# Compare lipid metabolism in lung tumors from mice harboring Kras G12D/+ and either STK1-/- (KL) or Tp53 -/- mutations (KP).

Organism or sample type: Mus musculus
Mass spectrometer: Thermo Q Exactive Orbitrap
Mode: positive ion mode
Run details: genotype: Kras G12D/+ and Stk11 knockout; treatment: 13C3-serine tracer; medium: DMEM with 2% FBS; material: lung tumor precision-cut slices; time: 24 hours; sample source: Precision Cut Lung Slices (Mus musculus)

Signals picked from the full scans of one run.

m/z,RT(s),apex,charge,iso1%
958.823,972,4.1e6,1,66
979.776,972,1.1e6,1,47
1016.709,972,9.2e5,-,-
930.781,973,6.0e6,1,34
679.679,973,5.8e6,-,-
1000.736,973,5.0e6,-,-
671.503,973,1.5e6,1,56
934.733,973,1.4e6,-,-
978.776,973,1.0e6,-,-
1735.482,973,1.4e6,-,-
999.733,973,1.0e6,-,-
888.766,974,1.8e6,1,71
1729.523,974,1.7e6,-,-
1048.834,974,9.1e5,-,-
1732.532,974,7.3e5,-,-
680.683,974,4.3e6,1,34
1001.739,974,2.9e6,1,39
926.720,974,2.3e6,1,53
998.790,975,2.7e6,-,-
813.547,975,9.0e5,-,-
1013.700,975,7.5e5,1,47
1017.713,975,6.7e5,-,-
937.805,975,2.5e6,-,-
1731.530,975,1.2e6,-,-
1734.478,975,1.1e6,-,-
924.712,976,1.2e6,-,-
923.771,977,5.9e6,-,-
622.650,977,2.0e6,1,40
570.524,977,2.1e6,1,56
936.801,978,3.0e6,-,-
1730.527,978,1.9e6,-,-
1736.485,978,1.1e6,-,-
553.498,978,1.1e6,1,36
998.817,978,7.2e6,-,-
910.786,978,6.0e6,1,55
923.710,978,2.1e6,-,-
912.765,978,1.2e6,-,-
924.775,978,1.2e6,-,-
852.703,978,1.1e6,-,-
860.735,978,1.0e6,1,64
961.804,978,7.0e5,-,-
956.864,979,3.7e6,1,73
857.783,979,1.4e6,-,-
950.721,979,1.4e6,1,74
947.710,979,6.6e5,-,-
809.733,979,2.7e6,-,-
806.723,979,1.5e6,-,-
864.767,979,1.3e6,1,53
1022.818,979,8.3e5,1,74
1049.836,979,7.6e5,1,62
1018.740,979,7.2e5,1,70
891.781,980,1.3e6,-,-
911.816,980,1.8e6,-,-
908.852,981,1.8e6,-,-
853.768,981,1.2e6,-,-
626.523,981,7.8e5,-,-
563.540,982,2.3e6,-,-
810.737,982,1.2e6,-,-
807.726,982,7.2e5,1,35
589.517,982,7.7e5,-,-
914.763,983,1.9e6,-,-
586.568,983,1.3e6,-,-
797.804,983,9.8e5,-,-
907.753,983,6.6e5,-,-
905.827,983,1.3e6,-,-
838.751,983,1.1e6,1,64
892.785,983,8.1e5,-,-
783.758,984,3.7e6,-,-
970.845,984,7.6e5,-,-
768.708,984,6.7e6,1,50
777.738,984,3.2e6,1,71
874.729,984,2.8e6,1,57
782.755,984,2.6e6,-,-
537.524,984,2.4e6,1,32
795.798,984,1.8e6,-,-
625.519,984,1.5e6,-,-
916.708,984,1.2e6,-,-
803.825,984,9.1e5,1,45
526.482,984,6.4e5,-,-
999.821,985,5.4e6,-,-
904.823,985,4.7e6,-,-
779.745,985,4.5e6,1,66
913.762,985,3.3e6,-,-
791.785,985,2.9e6,1,50
789.778,985,2.5e6,1,48
776.734,985,2.0e6,-,-
841.766,985,1.5e6,1,59
799.812,985,1.1e6,1,52
564.543,985,9.9e5,-,-
940.808,985,2.7e6,1,70
864.750,985,8.4e5,-,-
781.751,986,5.0e6,-,-
785.765,986,2.4e6,1,75
784.761,986,1.8e6,-,-
882.765,986,1.6e6,-,-
796.801,986,9.9e5,-,-
937.768,986,6.9e5,-,-
905.747,986,6.8e6,1,35
928.796,986,4.2e6,1,77
770.714,986,1.7e6,-,-
1784.496,986,1.6e6,1,146
1782.550,986,7.1e5,-,-
834.719,986,6.8e5,-,-
805.832,986,6.7e5,-,-
862.750,987,2.6e6,1,76
775.731,987,2.1e6,-,-
798.808,987,7.9e5,-,-
885.717,987,6.8e5,-,-
881.762,987,3.1e6,-,-
794.795,987,1.3e6,-,-
861.800,987,1.3e6,-,-
1787.506,988,8.9e5,-,-
1779.540,989,1.9e6,1,134
906.789,989,7.0e5,-,-
684.614,989,2.9e6,1,50
993.733,989,1.3e6,-,-
880.760,990,2.6e6,-,-
979.763,990,1.8e6,-,-
747.685,990,1.3e6,-,-
1781.546,991,1.5e6,-,-
1130.316,992,3.8e6,1,59
994.734,992,1.1e6,-,-
597.488,992,1.0e6,-,-
977.758,992,7.1e6,1,71
1128.316,992,3.4e6,1,100
864.802,992,3.3e6,1,64
976.736,992,3.1e6,-,-
836.736,992,1.4e6,1,75
922.724,992,7.7e5,-,-
860.735,992,6.8e5,-,-
1019.744,992,6.7e5,-,-
848.755,993,4.0e6,-,-
979.816,993,6.7e5,-,-
670.635,993,6.4e5,-,-
980.768,994,8.6e5,-,-
908.853,994,8.9e5,-,-
635.597,994,8.5e5,-,-
1002.813,994,7.2e5,-,-
529.498,995,2.5e6,1,42
746.681,995,2.2e6,-,-
896.762,995,5.3e6,-,-
546.525,995,2.8e6,1,44
902.721,995,1.9e6,-,-
1018.740,995,8.1e5,-,-
933.716,995,7.9e5,1,54
928.760,996,3.6e6,-,-
865.700,996,1.5e6,1,25
1755.539,996,1.3e6,-,-
1757.545,996,1.3e6,-,-
962.781,996,1.1e6,-,-
914.814,996,7.8e5,-,-
931.795,996,1.0e6,-,-
809.491,997,7.1e6,1,43
977.828,997,6.7e5,-,-
600.507,997,6.4e5,-,-
1008.895,997,3.7e6,1,72
829.728,997,1.2e6,1,55
1760.495,997,1.2e6,-,-
992.710,997,7.3e5,-,-
863.692,998,6.6e6,1,67
913.805,998,2.2e6,-,-
933.764,998,1.9e6,1,76
1756.543,998,1.6e6,-,-
937.767,998,8.9e5,-,-
1762.502,998,8.1e5,-,-
963.785,998,7.6e5,-,-
859.749,998,1.6e6,1,64
960.749,998,1.3e6,-,-
848.753,999,2.1e6,1,49
885.673,999,1.2e6,1,74
611.597,999,7.8e5,-,-
593.587,999,7.5e5,1,57
856.740,1000,1.4e6,1,67
1003.774,1000,1.0e6,1,50
888.800,1000,8.4e5,-,-
628.624,1000,7.5e5,1,43
1020.792,1000,9.1e5,-,-
1758.550,1000,6.8e5,-,-
1021.796,1001,4.2e6,1,57
959.746,1001,1.5e6,-,-
696.650,1001,1.5e6,1,40
840.766,1001,1.2e6,-,-
661.614,1001,7.7e5,-,-
1000.824,1001,2.2e6,-,-
784.645,1001,2.1e6,1,59
1761.498,1001,1.7e6,-,-
974.730,1002,1.6e6,-,-
711.633,1002,1.4e6,-,-
1023.802,1002,1.0e6,-,-
1032.896,1002,8.5e5,-,-
1018.785,1003,2.4e6,1,99
957.801,1003,1.4e6,-,-
930.791,1003,1.3e6,-,-
535.509,1003,1.2e6,-,-
609.524,1003,7.7e5,-,-
938.816,1003,7.5e5,-,-
1001.826,1003,6.8e5,-,-
1049.837,1003,7.3e5,-,-
681.695,1004,5.6e6,-,-
648.577,1004,9.5e5,-,-
